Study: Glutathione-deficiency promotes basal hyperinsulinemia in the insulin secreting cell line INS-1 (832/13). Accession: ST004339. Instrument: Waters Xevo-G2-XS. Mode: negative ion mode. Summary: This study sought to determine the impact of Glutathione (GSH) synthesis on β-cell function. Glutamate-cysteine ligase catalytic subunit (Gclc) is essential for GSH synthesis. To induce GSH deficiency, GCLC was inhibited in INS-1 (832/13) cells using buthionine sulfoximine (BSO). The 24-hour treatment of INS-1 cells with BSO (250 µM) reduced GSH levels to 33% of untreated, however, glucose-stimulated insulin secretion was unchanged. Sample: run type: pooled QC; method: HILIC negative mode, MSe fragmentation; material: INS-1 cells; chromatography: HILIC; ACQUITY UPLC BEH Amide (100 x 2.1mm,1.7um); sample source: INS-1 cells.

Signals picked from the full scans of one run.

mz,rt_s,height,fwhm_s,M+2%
296.185,81,2.6e3,13,-
405.143,81,2.5e3,4,-
1015.825,81,2.4e3,11,-
503.350,82,3.2e4,6,9
836.548,82,1.4e4,24,-
826.854,82,1.0e4,18,-
501.335,83,3.3e4,7,-
797.541,83,2.2e4,6,-
992.669,83,2.9e3,10,-
395.246,83,2.3e3,18,-
205.159,83,2.3e3,31,-
163.075,83,2.2e3,5,-
353.046,84,2.0e4,11,-
557.285,84,4.0e3,7,-
370.303,84,3.3e3,10,-
767.050,85,6.3e3,11,-
499.321,85,3.6e3,8,-
931.628,85,2.1e3,6,-
209.154,86,8.8e3,8,-
924.608,86,4.0e3,8,-
152.001,86,3.4e3,17,-
218.049,86,2.8e3,15,-
954.666,86,2.5e3,24,-
949.624,86,2.3e3,7,-
940.626,86,2.1e3,8,-
475.318,87,6.7e4,7,8
138.055,87,5.5e4,10,-
315.254,87,1.9e4,8,-
473.302,87,1.1e4,8,-
136.040,87,7.5e3,4,-
837.549,87,6.7e3,8,-
884.626,87,5.4e3,39,-
187.133,87,4.5e3,9,-
860.629,87,4.4e3,6,-
179.996,87,3.4e3,16,-
120.044,87,2.4e3,10,-
248.579,88,1.2e4,15,-
108.044,88,8.9e3,10,-
101.059,88,5.2e3,6,-
948.602,88,3.7e3,13,-
